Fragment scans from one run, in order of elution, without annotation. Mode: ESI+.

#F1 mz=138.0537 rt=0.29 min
94.0411,5
96.0439,3
110.0360,6
119.0360,10
121.0404,23
136.0607,5
138.0521,100

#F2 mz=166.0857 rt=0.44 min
84.0833,5
84.9608,12
93.0726,5
102.9693,11
120.0825,100
121.0851,12
125.9869,30
131.0472,5
136.8856,5
142.0381,6
144.0014,14
144.9995,5
145.0349,4
147.0424,6
148.9724,4
149.0598,10
152.0362,5
160.0504,7
162.0061,7
162.0266,6
166.0844,53

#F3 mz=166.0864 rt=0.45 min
79.0563,9
84.9608,26
120.0822,100
123.0410,7
125.0614,6
125.9854,15
143.9969,22
149.0363,5
162.0103,26

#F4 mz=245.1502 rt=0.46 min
85.0255,6
112.0513,13
113.0355,4
114.0387,6
129.0890,8
130.9634,6
132.9509,7
140.0807,8
141.1047,7
145.0643,6
146.0352,5
147.0438,6
156.9806,6
167.0820,8
168.0688,5
170.0383,6
172.1282,5
173.9861,5
174.9968,10
177.0691,9
193.0059,7
198.0777,4
201.0755,6
202.0186,4
202.9536,5
204.0187,9
221.0299,6
226.0674,7
227.0658,5
227.1051,17
227.1383,5
229.1150,6
236.1310,6
245.1505,100

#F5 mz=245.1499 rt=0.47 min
93.0691,8
110.0689,9
112.0337,12
113.0336,8
114.0563,4
116.9911,7
138.0492,8
139.0479,6
148.0644,8
153.0721,7
155.0896,10
156.9780,7
158.0253,7
169.0936,11
181.0082,10
204.9724,9
206.0967,11
209.1307,7
210.0518,4
211.8239,6
227.0574,9
227.1040,8
237.1053,9
245.1499,100

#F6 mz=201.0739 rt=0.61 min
96.9639,11
98.9578,7
108.0877,7
111.9873,8
118.9448,28
130.0882,10
135.9422,10
138.1063,11
140.1043,13
142.0035,10
153.9669,10
155.9542,10
156.0964,10
158.9598,10
159.0783,11
164.0280,8
165.0714,11
173.1238,4
173.9759,6
176.9730,12
177.9556,10
184.9740,13
195.0184,9
195.9655,22
201.0720,100

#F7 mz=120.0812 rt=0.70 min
120.0105,7
120.0807,100
120.1280,4

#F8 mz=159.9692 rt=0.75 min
86.0594,6
97.9706,14
100.9474,7
113.9659,16
114.9470,8
131.9718,21
136.9434,7
141.9528,14
143.0783,7
158.0020,13
159.9693,100

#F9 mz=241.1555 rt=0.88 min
83.0526,7
85.1025,4
102.0534,5
114.0681,4
119.0466,4
120.0818,4
128.1073,4
140.0383,9
141.0385,5
148.0720,5
151.0425,4
169.0897,3
188.0226,5
188.9354,4
196.0656,2
196.0997,11
196.9147,4
196.9852,4
198.0466,5
198.1123,6
200.0226,3
200.9737,6
215.0719,7
224.0612,5
225.2350,7
239.0905,5
241.1578,100

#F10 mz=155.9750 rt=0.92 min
88.0211,35
100.9929,28
111.9718,51
112.0262,69
115.9671,47
128.9846,26
129.0397,35
129.0672,33
129.9978,61
131.0134,15
132.9532,19
133.9833,39
135.0456,54
137.9666,31
138.0576,39
139.9675,32
141.0316,39
142.9854,100
143.9843,46
144.0532,31
145.0616,46
150.9651,28
152.0067,61
152.0491,61
153.0362,44
153.0612,33
154.0456,42
155.9732,31

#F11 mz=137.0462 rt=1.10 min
133.5297,8
137.0458,100

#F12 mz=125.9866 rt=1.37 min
84.9594,100
102.9704,22
120.9740,10

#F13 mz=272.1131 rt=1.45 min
112.0761,7
115.0899,8
126.0579,4
137.0616,5
142.0826,6
148.0622,6
156.0779,10
159.0307,4
165.0516,4
170.0781,6
174.0092,4
183.0723,4
185.1211,5
189.0546,7
190.0452,5
212.0769,5
227.1027,4
229.0712,7
233.9824,6
237.0526,6
243.0038,5
248.0231,6
250.9861,4
253.1092,7
254.1025,4
255.1203,4
264.9696,6
272.1110,100

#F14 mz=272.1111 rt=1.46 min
111.0414,8
112.0708,7
123.0427,6
126.0938,6
134.0594,7
137.0625,5
144.1221,9
145.0682,6
154.0493,7
155.1003,9
156.0769,10
165.0541,5
186.0485,6
198.1241,8
220.9704,7
225.1817,7
227.0992,11
229.8968,8
237.1235,7
239.1520,9
243.0055,5
246.0925,9
254.1196,9
258.7647,10
258.9850,4
272.1140,100

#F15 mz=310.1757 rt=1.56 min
81.0435,32
81.0586,25
84.0803,59
97.1019,38
101.0997,30
124.0892,27
127.0381,26
131.0887,30
136.1146,24
137.1028,27
140.0663,27
148.0811,31
153.0514,24
157.0482,23
159.0924,34
166.0842,23
174.1399,34
180.0513,28
182.0839,31
184.1009,25
198.0671,28
200.1059,27
213.0917,27
213.1282,52
214.1236,25
217.1283,23
224.1241,26
233.2168,32
235.1099,26
245.0633,27
249.0309,24
265.2603,28
293.1614,27
294.1327,31
308.1192,63
310.1728,100

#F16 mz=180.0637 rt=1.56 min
92.0593,7
99.0441,5
103.0528,9
106.0475,9
109.0124,5
119.9560,9
120.0635,7
122.9625,6
127.0258,6
133.0655,7
135.0926,15
139.9671,5
140.9520,7
141.9570,5
147.0422,7
150.0563,8
156.9824,5
157.0946,8
165.9981,6
167.0210,9
176.0247,6
180.0618,100

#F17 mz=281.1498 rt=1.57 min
83.0882,10
97.1009,26
111.0896,8
111.1176,10
112.0667,10
112.1181,9
116.0685,24
122.9942,10
130.0453,10
131.0576,9
132.0579,9
132.0725,10
136.0614,13
137.0475,12
141.0323,10
141.0927,15
150.0764,30
151.0638,13
151.1240,8
157.1240,9
162.1071,10
166.0720,22
173.0965,11
175.0592,9
176.0675,12
178.0169,10
195.1056,10
196.0912,10
212.1415,10
223.0841,10
226.0816,8
234.1161,12
262.1175,18
263.2330,14
279.1113,17
281.1464,100

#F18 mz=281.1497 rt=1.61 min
81.0347,7
84.0824,14
87.0378,8
97.0996,7
98.1003,10
110.0931,8
116.0702,15
122.0952,8
134.0650,18
136.0629,15
136.0752,12
147.0654,9
150.0786,20
150.9958,7
157.0609,7
163.0622,10
166.0730,15
166.0900,8
177.1072,14
178.0206,9
187.1028,7
203.0232,15
203.0792,9
206.0815,8
221.1228,7
225.0746,7
234.0808,8
234.1033,8
235.1442,11
246.1211,8
250.1149,8
256.0993,9
261.1259,7
265.2451,10
279.1385,22
281.1471,100

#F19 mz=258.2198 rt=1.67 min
103.0369,13
106.0470,12
106.0663,19
113.0230,11
114.0455,19
116.0737,16
121.0790,14
128.1063,23
133.0318,23
136.0778,11
138.0290,12
150.0585,11
151.0865,12
162.0563,11
167.0750,17
168.1435,11
169.1285,11
173.1126,29
184.1053,17
198.1134,30
203.0261,19
207.1342,12
210.1168,11
213.0766,29
214.0866,11
229.1092,14
230.1077,14
233.9353,13
237.1006,15
239.0821,12
239.1276,16
239.9738,12
241.1914,11
242.1323,11
255.1209,11
258.2185,100

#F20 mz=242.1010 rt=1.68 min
85.0311,8
85.0563,7
95.0495,7
114.0652,22
114.1038,10
117.0477,8
120.0058,12
120.0776,8
125.0931,7
131.0915,12
132.1036,10
141.0178,11
147.0586,10
149.0620,13
162.0963,14
170.0576,8
173.0554,8
177.0752,8
179.0738,11
181.0965,9
187.0722,8
190.1057,11
195.0697,10
196.0650,11
197.0757,8
197.0986,16
207.0650,7
207.1186,11
214.0770,12
221.0652,15
223.1084,7
224.1009,14
229.0246,9
232.0511,8
240.1495,7
242.0995,100

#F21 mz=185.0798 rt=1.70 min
107.0474,8
109.0640,9
110.0597,7
117.9827,7
119.9221,9
130.0883,8
134.9972,5
138.9825,5
140.0704,7
145.9324,7
153.1032,8
161.0420,11
161.9447,7
163.1046,10
165.0681,6
165.9846,9
167.0727,6
168.0388,8
168.0662,56
185.0775,100

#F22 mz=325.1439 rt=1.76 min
86.0614,12
93.0740,11
116.0706,22
122.0722,14
126.0916,24
130.0895,25
139.1136,12
141.0347,11
150.0956,14
164.1122,11
166.0605,23
175.0866,12
175.1235,11
201.0476,11
209.1077,12
211.1427,14
213.1267,29
214.0611,11
220.0646,11
224.0893,16
226.0722,11
227.1588,14
236.1134,11
243.0130,12
249.1226,12
250.0818,11
260.1618,12
264.1741,12
280.1714,11
281.1492,12
287.1587,14
291.8237,11
306.1351,14
309.1319,24
323.1331,16
325.1453,100

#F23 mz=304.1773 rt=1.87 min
84.0448,57
84.0803,71
113.0580,52
124.0408,59
132.1002,67
140.1136,59
144.0994,72
148.0770,64
156.0713,62
175.0930,50
181.0512,59
185.1673,100
186.1702,64
191.1171,76
192.0776,67
199.0925,55
216.1302,53
221.0973,69
225.1012,88
238.0459,64
238.0838,52
241.0623,53
241.1566,83
244.0803,57
245.1406,59
259.1693,97
267.1112,69
269.8035,64
272.1596,71
279.2847,57
285.1301,91
287.1420,62
288.0932,71
302.0946,67
302.1371,72
302.2009,66

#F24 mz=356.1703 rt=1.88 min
80.0510,7
110.0714,7
116.0616,10
120.0693,7
121.0670,24
126.0611,7
140.0715,7
151.0417,7
157.0607,7
158.0829,13
179.1184,7
189.1220,7
198.1274,7
201.1035,7
213.1235,9
220.1153,10
229.1010,7
236.1106,12
241.0833,8
245.2305,7
247.1362,7
252.0961,7
265.2547,9
294.1099,11
295.1649,8
303.0765,7
304.0894,7
309.1897,8
317.8311,7
324.1644,8
337.2765,8
339.2884,15
344.8438,7
354.1856,13
354.2117,23
356.1724,100

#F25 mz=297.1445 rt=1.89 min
86.1003,57
102.0549,52
116.0636,55
117.0685,55
126.0537,100
132.0824,75
136.0770,54
139.0598,50
151.0929,55
153.0603,71
153.0947,62
157.0738,73
163.0486,61
164.1216,57
166.0656,89
167.0702,70
169.1587,70
179.0802,57
184.0423,68
193.0739,64
194.0434,54
207.1101,82
209.0846,68
218.0965,57
223.0885,52
225.0312,59
252.0968,64
254.1514,59
254.9980,52
269.8282,70
271.1064,59
278.1115,64
285.8124,62
295.0856,64
295.1245,54
295.1949,55

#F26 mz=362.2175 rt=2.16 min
85.0277,16
86.0972,27
112.0884,13
116.0718,25
150.0945,14
163.1876,19
165.0944,21
174.0543,13
190.0877,18
195.0875,16
202.1270,15
204.0885,26
217.1286,18
220.1211,20
227.1079,13
229.1068,17
234.0737,14
235.0661,14
239.1225,18
243.1368,16
261.0798,16
264.1386,13
283.0147,13
293.1080,16
298.1632,13
307.1959,19
309.1790,13
311.1386,15
319.0832,25
321.1332,13
327.2020,13
346.1836,18
355.0933,14
360.1139,20
360.1768,33
362.2151,100

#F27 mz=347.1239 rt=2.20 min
86.0953,59
116.0706,47
126.0613,45
130.0897,51
134.0567,36
136.0741,45
153.0528,35
179.0942,48
186.0971,44
207.0894,42
210.0929,41
211.0879,58
214.0805,51
214.1205,37
219.1417,37
230.1259,35
232.0959,35
240.1042,44
240.1645,35
247.1281,41
259.1299,43
268.0728,48
271.0524,39
282.1151,62
286.1086,44
289.1479,56
305.1007,35
310.0687,58
328.1588,69
329.1236,36
330.1089,45
330.1343,44
337.1534,47
345.0902,51
345.1462,100
345.2192,48

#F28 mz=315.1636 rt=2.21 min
86.0949,7
99.0819,14
107.0821,7
114.0652,100
116.0694,11
120.0831,12
130.0672,7
151.0349,10
166.0302,8
187.0816,7
193.1889,8
202.0965,8
208.0973,9
210.0884,11
211.1080,8
220.0215,7
225.0989,7
237.0926,8
241.1175,9
244.1678,11
248.0352,8
251.1136,7
255.1093,8
257.0530,8
263.2362,10
268.1262,7
277.0588,7
278.0975,10
296.1561,7
298.1528,8
298.1920,9
308.8456,9
313.1519,15
313.1858,9
313.2091,9
315.1634,36

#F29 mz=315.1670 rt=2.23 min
96.0902,9
111.0752,8
114.0667,95
120.0494,10
137.0490,9
139.0738,9
144.0768,9
151.0385,13
160.0778,9
161.0741,15
163.9794,13
165.0139,10
180.0324,11
199.1109,10
209.0557,11
210.1088,9
225.8834,10
235.1096,29
236.0916,22
239.0192,9
241.1552,12
242.0707,9
248.0718,9
250.1149,9
251.1094,11
253.1182,27
254.1323,13
270.1455,20
277.1140,10
278.1025,41
296.1308,12
298.1890,9
307.1105,13
313.1292,17
313.1756,15
315.1659,100

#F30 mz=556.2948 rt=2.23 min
143.1218,5
151.1277,4
162.0898,5
176.0667,4
188.0616,4
209.0892,5
213.1248,100
214.1294,16
227.1025,6
231.1861,4
240.0847,6
258.0958,10
306.1603,6
310.1101,6
316.1854,6
326.1703,6
327.1736,6
336.0886,5
343.1382,6
344.1797,6
362.0757,4
376.1246,9
399.2099,5
408.2107,4
421.0253,6
424.0873,4
437.1847,5
464.0321,5
475.1916,5
479.1974,5
504.7553,4
518.2164,4
535.7048,4
548.8851,4
553.2307,7
554.1772,5

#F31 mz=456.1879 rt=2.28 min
102.0542,3
112.0860,2
121.0648,19
132.0602,2
140.0194,2
151.0723,2
158.0809,6
172.0746,2
176.0903,2
177.0562,4
200.0860,3
202.0781,2
213.1269,2
218.1007,13
222.1586,2
236.0236,3
236.1018,2
258.1057,2
265.0579,2
276.1081,11
319.1124,3
335.9936,3
336.1317,11
336.1847,2
337.1247,3
338.1588,14
339.1651,3
340.0999,2
357.1946,2
361.1641,3
409.3080,2
433.2452,2
436.1057,2
453.1908,3
454.1756,3
456.1869,100

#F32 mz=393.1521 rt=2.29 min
86.0982,8
110.0688,11
111.0486,9
124.9824,7
137.0248,7
140.0723,10
141.0675,7
185.1002,8
204.0898,19
212.1279,9
214.1485,9
215.0821,7
215.1438,8
216.0873,100
216.1385,11
217.0912,32
218.1003,10
225.0637,15
230.1000,10
234.1086,7
237.1449,7
240.0909,40
246.0987,10
256.1539,10
258.1025,7
268.0740,10
276.0037,9
292.0885,8
292.1799,10
300.1083,64
301.1097,17
314.1212,9
343.1097,9
357.0762,7
373.1718,9
391.1762,18

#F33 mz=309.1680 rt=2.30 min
109.0980,10
116.0695,16
120.0829,8
121.0957,11
127.0415,11
129.0604,8
130.0868,8
136.0385,7
136.0879,10
142.0461,14
170.0839,9
176.1144,7
179.1077,9
184.0756,10
185.0668,7
186.0201,8
186.0960,10
191.0599,17
205.0912,9
207.0873,9
209.1164,7
214.1455,8
225.1009,7
234.0795,8
237.0909,11
245.1403,7
248.0636,9
271.1082,12
289.0826,14
290.1082,8
291.1322,8
293.1413,8
299.6744,9
307.1755,22
307.2032,8
309.1706,100

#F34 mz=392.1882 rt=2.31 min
132.0153,19
149.0247,44
158.0798,17
168.1193,20
181.0447,17
184.1326,28
185.0962,17
188.0622,27
203.1508,23
204.0847,27
216.0900,100
217.0958,23
218.1040,40
229.1128,19
236.0905,21
240.0863,24
246.1022,20
247.1144,26
259.9374,19
265.0664,26
271.1819,20
272.1000,18
280.1362,30
280.9860,19
300.1087,49
333.1349,24
335.1201,44
335.1649,23
354.1450,19
355.9366,19
358.1089,19
363.0811,18
375.1458,17
380.0871,19
390.1590,55
390.2152,31

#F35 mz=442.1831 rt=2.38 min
103.0382,6
120.0795,6
127.0424,5
161.0882,5
201.1160,8
213.1218,12
214.0014,5
214.0484,100
217.1528,7
229.1548,7
230.0425,5
230.1361,5
233.1105,5
249.1117,11
251.1279,87
252.1316,13
274.0479,5
276.1110,9
279.1728,5
287.1510,6
304.1164,7
350.1743,8
357.1781,6
387.8382,6
388.0772,7
405.1962,7
423.2198,6
423.8762,5
424.2248,5
425.1646,12
426.1260,6
433.1993,5
439.2057,16
439.6944,6
440.2011,19
440.2282,10

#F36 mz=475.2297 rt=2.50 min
110.0715,4
130.0648,6
149.0620,4
157.0644,6
164.1043,4
179.1181,4
207.0971,5
232.1142,4
237.1229,4
249.1101,100
250.1167,17
251.1282,4
283.0866,4
353.1202,4
375.2530,5
389.2303,4
440.2050,5
473.1852,5
473.2329,7

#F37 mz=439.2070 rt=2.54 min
122.0579,4
137.0994,3
140.0675,5
155.1070,2
156.0773,2
158.0830,26
159.0805,2
164.1112,2
175.0595,3
176.0926,8
183.1500,3
188.0916,2
210.1227,2
213.1249,3
228.1068,2
237.1205,2
245.1229,2
258.0932,2
259.0970,3
276.1087,27
306.0822,4
311.2039,3
321.1837,9
350.1935,2
357.1851,3
373.9548,3
395.0920,2
421.2003,4
427.6936,2
431.7032,2
433.1779,2
436.7219,3
436.9125,2
437.1776,2
437.2321,8
439.2066,100

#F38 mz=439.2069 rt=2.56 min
102.0279,2
104.0543,2
116.0715,2
156.1480,2
157.1359,2
158.0836,16
164.0821,2
166.0487,2
167.0880,2
176.1105,4
189.0929,2
206.1165,2
216.1036,2
222.0396,2
240.0852,2
258.0972,3
264.1095,2
276.0765,3
276.1084,21
277.1139,3
293.1492,2
306.1223,3
321.1802,3
333.1450,3
364.1619,2
391.0824,2
393.1954,2
411.9577,2
421.1922,2
431.2095,2
436.2606,2
436.2955,2
437.1404,3
437.1834,2
437.2512,3
439.2004,100

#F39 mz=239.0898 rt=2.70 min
108.0928,12
135.0938,7
145.0889,5
159.1193,14
174.9836,5
178.0268,8
194.1149,8
203.0412,9
206.0677,9
209.0484,12
221.1157,7
223.0572,12
226.1001,15
230.0800,15
234.0318,9
239.0916,100

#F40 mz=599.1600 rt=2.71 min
86.0960,7
129.1067,8
139.0831,5
151.0420,5
153.0585,8
167.0724,22
168.0733,7
175.0389,6
181.0180,5
181.0499,100
182.0536,11
183.0647,7
183.1067,5
192.0421,5
209.0513,6
209.0820,22
213.1190,6
269.0942,5
279.0905,5
286.0424,6
287.0912,5
309.0756,6
325.0752,5
355.0989,11
385.0806,7
428.2023,6
437.1455,6
482.2667,5
494.0884,6
581.1470,8
596.1589,6
596.2507,7
596.6056,6
597.1955,5
597.2399,6
599.1511,6

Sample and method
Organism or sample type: Mus musculus
Mass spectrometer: maXis
Preparation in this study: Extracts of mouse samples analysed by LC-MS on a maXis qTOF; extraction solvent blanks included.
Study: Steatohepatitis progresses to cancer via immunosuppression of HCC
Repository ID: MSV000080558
